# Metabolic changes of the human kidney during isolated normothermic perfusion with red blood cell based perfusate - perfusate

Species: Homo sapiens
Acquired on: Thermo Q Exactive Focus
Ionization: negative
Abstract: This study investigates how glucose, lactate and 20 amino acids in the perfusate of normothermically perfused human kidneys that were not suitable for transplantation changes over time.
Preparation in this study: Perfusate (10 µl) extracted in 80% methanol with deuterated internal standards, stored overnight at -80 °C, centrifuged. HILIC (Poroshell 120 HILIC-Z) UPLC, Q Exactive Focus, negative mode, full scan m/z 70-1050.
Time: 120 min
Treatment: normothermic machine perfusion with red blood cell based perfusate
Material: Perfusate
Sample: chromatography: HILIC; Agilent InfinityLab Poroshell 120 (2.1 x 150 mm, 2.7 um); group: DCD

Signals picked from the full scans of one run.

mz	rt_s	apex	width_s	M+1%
315.254	20	5.5e4	7	-
638.535	20	4.2e4	2	-
145.050	20	4.2e4	2	-
512.640	20	4.1e4	2	-
186.925	20	4.1e4	2	-
238.912	20	1.2e5	11	-
235.120	20	6.6e4	70	-
207.139	20	3.9e4	4	-
436.691	20	3.7e4	5	-
178.903	20	3.6e4	14	-
238.835	20	3.4e4	6	-
332.751	20	3.2e4	3	-
125.900	20	1.1e5	2	-
147.946	20	8.5e4	6	-
127.897	20	4.6e4	4	-
138.910	21	7.9e4	9	-
142.925	21	4.9e4	8	-
194.093	21	5.2e4	70	-
224.104	21	3.4e4	62	-
156.103	21	3.3e4	33	-
520.678	21	3.3e4	5	-
585.853	21	3.1e4	5	-
180.078	21	6.6e4	69	-
195.114	21	4.8e4	7	-
221.104	22	2.3e5	72	-
156.921	22	1.6e5	13	-
189.139	22	1.3e5	71	-
172.088	22	1.2e5	72	-
161.108	22	1.2e5	72	-
158.956	22	9.0e4	71	-
96.986	22	7.2e4	3	-
357.864	22	4.0e4	2	-
281.983	22	4.0e4	5	-
264.968	22	3.2e4	1	-
156.056	22	2.9e4	52	-
392.761	22	8.1e4	6	34
416.815	22	7.8e4	7	-
122.024	22	4.3e4	3	-
76.970	22	6.8e4	70	-
125.900	22	6.4e4	2	-
209.129	22	5.8e4	19	-
210.088	23	1.5e5	71	-
297.828	23	4.1e4	9	-
116.963	23	7.9e4	2	-
112.001	23	3.2e4	12	-
348.104	23	3.1e4	14	-
296.828	23	1.8e5	11	-
162.931	23	6.4e4	11	-
292.836	24	2.0e5	11	19
152.035	24	5.9e4	26	-
163.008	24	3.9e4	42	-
200.911	24	3.9e4	13	-
334.797	25	9.4e4	18	-
337.796	25	1.0e5	18	-
116.963	26	4.5e4	3	-
340.795	27	1.5e5	14	-
338.794	27	1.2e5	19	-
96.986	27	8.3e4	4	-
339.796	27	7.7e4	17	-
336.795	27	5.7e4	18	-
223.872	27	4.1e4	19	-
315.893	27	4.0e4	18	-
316.890	27	1.5e5	18	25
156.005	27	8.9e4	70	-
394.867	27	6.6e4	25	30
342.798	27	5.8e4	19	-
174.887	27	4.9e4	17	-
341.795	28	3.3e4	13	-
95.980	29	7.6e4	70	-
143.915	29	4.9e4	49	-
264.944	29	3.5e4	18	-
87.045	30	1.7e5	57	-
221.874	31	6.1e4	20	-
96.986	31	7.2e4	4	-
196.853	31	5.9e4	48	-
151.043	31	3.9e4	35	-
247.892	31	3.0e4	55	-
162.982	32	5.5e4	71	-
237.871	33	9.0e4	42	-
244.897	33	6.1e4	39	-
156.012	33	3.9e4	69	-
194.856	34	6.3e4	42	-
157.006	34	4.8e4	69	-
245.894	34	2.0e5	59	-
238.870	34	1.0e5	39	-
242.873	34	5.2e4	41	-
105.019	35	3.1e4	2	-
125.900	35	4.2e4	10	-
96.986	36	7.4e4	5	-
240.871	38	1.4e5	43	-
156.998	39	1.3e5	72	-
234.872	39	8.9e4	47	-
236.870	39	6.1e4	38	-
239.871	39	5.4e4	42	-
196.910	39	3.4e4	37	-
83.033	39	9.4e4	72	-
272.883	43	4.5e4	37	-
125.900	43	3.5e4	7	-
192.911	45	1.3e5	63	-
157.976	52	3.1e4	54	-
196.903	52	1.0e5	40	-
100.985	55	5.1e4	64	-
371.055	55	4.0e4	46	-
166.022	55	4.7e4	62	-
276.931	55	4.4e4	50	-
125.900	56	3.3e4	11	-
178.963	61	3.1e4	58	-
433.140	62	4.2e4	4	-
489.277	62	3.3e4	5	35
200.020	63	5.4e4	4	-
217.878	63	3.8e4	48	-
136.863	64	6.4e4	40	-
96.986	64	8.3e4	31	-
179.071	64	3.4e4	3	-
307.028	64	3.0e4	3	-
134.865	66	2.0e5	38	-
204.981	66	3.0e4	3	-
293.179	67	1.5e5	4	17
279.163	67	7.2e4	4	-
315.974	67	4.2e4	3	-
273.080	67	1.5e5	3	15
203.002	67	1.1e5	4	-
309.174	67	6.5e4	4	-
339.199	67	2.0e5	5	21
134.973	67	8.8e4	62	-
208.926	67	3.4e4	4	-
188.986	68	9.4e4	4	-
206.929	68	4.7e4	4	-
154.947	68	3.3e4	65	-
156.912	68	3.3e4	49	-
194.939	68	3.4e4	47	-
223.097	69	9.2e4	3	-
183.005	69	5.3e4	3	-
271.984	70	4.4e4	3	-
153.019	70	4.0e4	3	-
125.900	70	3.1e4	4	-
297.153	70	1.0e5	5	19
182.009	70	3.4e4	4	-
172.991	70	1.5e5	4	-
367.158	71	3.3e4	4	-
172.025	72	3.1e4	3	-
289.075	72	1.8e5	4	14
369.174	72	4.4e4	3	-
192.856	72	2.9e4	39	-
178.880	73	9.2e4	2	-
179.918	73	9.0e4	3	-
146.908	73	6.5e4	4	-
283.110	73	5.8e4	3	-
180.879	73	3.7e4	3	-
190.859	73	4.0e4	48	-
181.917	73	3.7e4	4	-
101.981	74	5.3e4	61	-
96.986	75	7.5e4	7	-
120.035	75	7.2e4	70	-
214.047	75	3.6e4	55	-
152.939	75	3.1e4	49	-
238.077	75	2.6e5	4	25
91.022	75	8.8e4	3	-
388.155	76	4.6e4	4	-
224.803	76	3.2e4	3	-
161.986	77	9.5e4	3	-
177.128	77	2.4e5	7	-
91.022	77	2.1e5	6	-
239.092	77	4.9e4	3	-
257.939	79	8.4e4	68	-
360.047	79	3.7e4	4	-
246.950	79	1.3e5	12	-
176.983	79	1.3e5	68	-
169.834	79	1.2e5	63	-
270.098	79	3.9e4	3	-
307.028	79	3.4e4	5	-
161.097	80	2.1e5	3	12
300.080	80	2.9e4	4	-
378.053	81	3.1e4	4	-
242.061	81	2.9e4	6	-
153.103	82	1.0e5	12	-
233.000	82	3.9e4	11	-
273.080	83	6.7e4	11	-
213.124	83	5.0e4	8	-
182.995	83	4.9e4	3	-
225.069	84	1.8e5	7	-
189.003	84	7.5e4	9	-
695.310	84	1.5e5	18	-
250.054	84	1.1e5	3	-
331.264	85	1.7e5	7	-
91.022	85	1.6e5	3	-
188.986	85	8.5e4	15	-
92.034	85	4.8e4	64	-
153.992	85	3.1e4	25	-
253.075	85	3.1e4	11	-
289.075	85	1.2e5	9	-
119.061	85	8.6e4	72	-
250.145	85	7.1e4	23	-
447.082	85	5.7e4	8	-
415.146	85	4.3e4	7	-
271.985	85	3.4e4	7	-
344.037	85	3.4e4	52	-
364.055	85	3.1e4	61	-
223.082	85	3.1e4	11	-
121.944	85	3.0e4	46	-
211.046	86	1.1e5	7	-
203.002	86	9.9e4	14	-
159.869	86	4.4e4	7	-
283.110	86	3.4e4	7	-
181.917	86	3.3e4	7	-
223.037	86	1.2e5	3	-
328.236	86	1.8e5	5	-
208.926	86	2.9e4	9	-
445.084	87	2.8e5	9	33
91.022	87	2.4e5	2	-
267.054	87	7.8e4	10	-
281.123	87	7.5e4	2	-
445.139	87	5.9e4	8	-
450.093	87	5.4e4	6	-
330.918	87	5.3e4	13	-
524.111	87	4.8e4	5	-
198.954	87	3.5e4	54	-
242.176	87	1.1e5	7	-
161.986	87	1.0e5	7	-
696.313	87	7.1e4	11	-
598.129	87	4.4e4	4	-
200.859	87	4.4e4	6	-
433.102	87	5.7e4	3	-
168.037	87	4.0e4	5	-
343.265	88	2.6e5	4	-
172.991	88	1.4e5	11	-
113.926	88	8.0e4	8	-
319.152	88	6.9e4	23	-
341.250	88	6.3e4	3	-
367.358	88	4.4e4	5	-
258.921	88	3.3e4	2	-
365.342	88	3.3e4	5	-
359.047	88	2.4e5	5	-
161.097	88	2.3e5	5	-
389.076	88	2.2e5	5	-
389.290	88	2.0e5	11	-
375.220	88	1.7e5	3	31
367.212	88	1.5e5	6	-
286.202	88	8.7e4	5	-
96.986	88	8.5e4	14	-
143.008	88	7.8e4	4	-
389.093	88	7.5e4	4	-
381.173	88	7.2e4	3	-
359.082	88	6.6e4	3	-
452.072	88	5.6e4	4	-
463.095	88	5.2e4	4	-
243.053	88	5.1e4	5	-
395.389	88	4.6e4	6	-
130.957	88	4.1e4	50	-
191.858	88	3.3e4	15	-
311.295	88	2.6e5	4	-
141.011	88	2.1e5	10	-
149.097	88	1.6e5	3	-
417.322	88	1.1e5	9	-
411.384	88	1.1e5	4	-
285.065	88	1.1e5	4	-
167.836	88	1.0e5	63	-
449.061	88	9.6e4	6	-
181.036	88	9.4e4	6	-
521.083	88	8.2e4	5	44
357.068	88	7.3e4	8	-
407.162	88	6.9e4	3	-
381.373	88	6.5e4	5	-
259.137	88	6.2e4	7	-
376.073	88	4.3e4	4	-
437.363	88	3.7e4	2	-
246.075	89	2.2e5	3	-
329.248	89	2.0e5	6	25
363.251	89	1.8e5	4	-
329.269	89	1.2e5	5	-
295.264	89	1.1e5	6	-
119.947	89	8.9e4	47	-
305.175	89	8.7e4	3	-
137.072	89	7.7e4	71	-
191.071	89	6.1e4	6	-
361.235	89	5.9e4	3	-
180.878	89	5.7e4	4	-
439.379	89	5.6e4	6	-
91.022	89	2.5e5	4	-
447.296	89	1.6e5	3	-
563.504	89	1.5e5	3	56
565.520	89	1.4e5	3	-
100.933	89	1.3e5	8	-
169.050	89	1.1e5	9	-
521.315	89	1.1e5	3	-
318.228	89	9.7e4	4	-
232.059	89	9.0e4	3	-
125.061	89	8.7e4	10	-
397.367	89	8.2e4	4	-
337.311	89	8.0e4	5	-
185.996	89	6.2e4	6	-
179.071	89	6.0e4	12	-
537.489	89	2.4e5	2	34
375.024	89	2.2e5	3	24
421.281	89	1.9e5	2	-
448.064	89	1.9e5	4	-
226.061	89	1.8e5	7	-
387.097	89	1.8e5	6	34
216.880	89	1.7e5	9	-
233.154	89	1.5e5	20	-
380.032	89	1.5e5	3	-
178.880	89	1.5e5	7	-
316.074	89	1.4e5	6	-
357.013	89	1.4e5	3	-
301.060	89	1.4e5	5	-
195.139	89	1.4e5	4	-
539.504	89	1.2e5	2	-
454.051	89	1.1e5	2	-
433.012	89	1.1e5	3	-
339.159	89	9.4e4	3	-
285.028	89	8.4e4	4	-
495.299	89	8.4e4	1	-
211.134	89	8.3e4	7	-
209.118	89	7.7e4	7	-
150.009	89	7.6e4	6	-
431.032	89	7.5e4	5	-
325.238	89	7.2e4	4	-
390.076	89	7.0e4	4	-
233.046	89	6.6e4	3	-
441.395	89	6.6e4	3	-
194.082	89	5.9e4	8	-
301.005	90	2.7e5	2	-
301.022	90	2.6e5	4	-
420.419	90	2.5e5	2	-
536.626	90	2.4e5	2	-
213.186	90	1.8e5	2	-
341.175	90	1.6e5	4	-
242.038	90	1.4e5	4	-
377.003	90	1.4e5	2	-
511.473	90	1.3e5	2	-
249.186	90	1.3e5	2	-
243.036	90	1.3e5	5	-
349.352	90	1.1e5	2	-
365.267	90	1.0e5	5	-
370.060	90	8.8e4	14	-
308.060	90	8.7e4	15	-
187.097	90	8.5e4	4	-
449.043	90	7.5e4	4	-
197.030	90	7.4e4	4	-
279.614	90	7.0e4	1	-
371.186	90	6.9e4	4	-
226.181	90	6.7e4	4	-
270.088	90	6.1e4	20	-
193.123	90	5.9e4	6	-
118.005	90	5.6e4	26	-
151.006	90	5.6e4	6	-
160.914	90	4.8e4	15	-
299.259	90	2.9e5	2	23
301.238	90	2.5e5	3	-
309.171	90	2.5e5	2	-
226.007	90	2.3e5	3	-
269.212	90	2.3e5	2	-
249.113	90	2.2e5	2	-
508.743	90	2.1e5	1	-
238.343	90	2.1e5	2	-
447.347	90	2.1e5	2	31
236.105	90	1.9e5	2	-
465.359	90	1.8e5	2	-
302.984	90	1.7e5	2	-
248.080	90	1.7e5	3	-
143.071	90	1.7e5	2	-
449.363	90	1.5e5	2	-
183.139	90	1.5e5	2	-
495.406	90	1.5e5	2	-
387.180	90	1.5e5	2	-
221.154	90	1.5e5	3	-
222.315	90	1.4e5	2	-
425.363	90	1.4e5	2	-
169.087	90	1.4e5	4	-
299.369	90	1.3e5	2	-
167.107	90	1.3e5	2	-
493.389	90	1.3e5	2	-
138.019	90	1.2e5	11	-
258.152	90	1.1e5	2	-
295.227	90	1.1e5	2	-
433.223	90	1.0e5	2	-
197.154	90	1.0e5	2	-
439.343	90	9.8e4	1	-
256.192	90	9.7e4	1	-
521.421	90	9.1e4	1	-
144.045	90	9.0e4	8	-
145.050	90	9.0e4	1	-
573.452	90	8.8e4	1	-
155.107	90	8.7e4	2	-
577.483	90	8.4e4	2	-
312.379	90	8.2e4	1	-
391.284	90	7.7e4	1	-
215.165	90	7.7e4	2	-
267.077	90	7.7e4	3	-
483.369	90	7.3e4	2	-
217.144	90	6.2e4	3	-
185.082	90	6.1e4	7	-
249.151	90	5.9e4	3	-
213.113	90	5.2e4	2	-
201.149	90	2.8e5	2	-
453.176	90	2.7e5	2	-
539.431	90	2.7e5	2	-
169.123	90	2.4e5	2	-
445.332	90	2.2e5	2	40
311.222	90	2.0e5	2	-
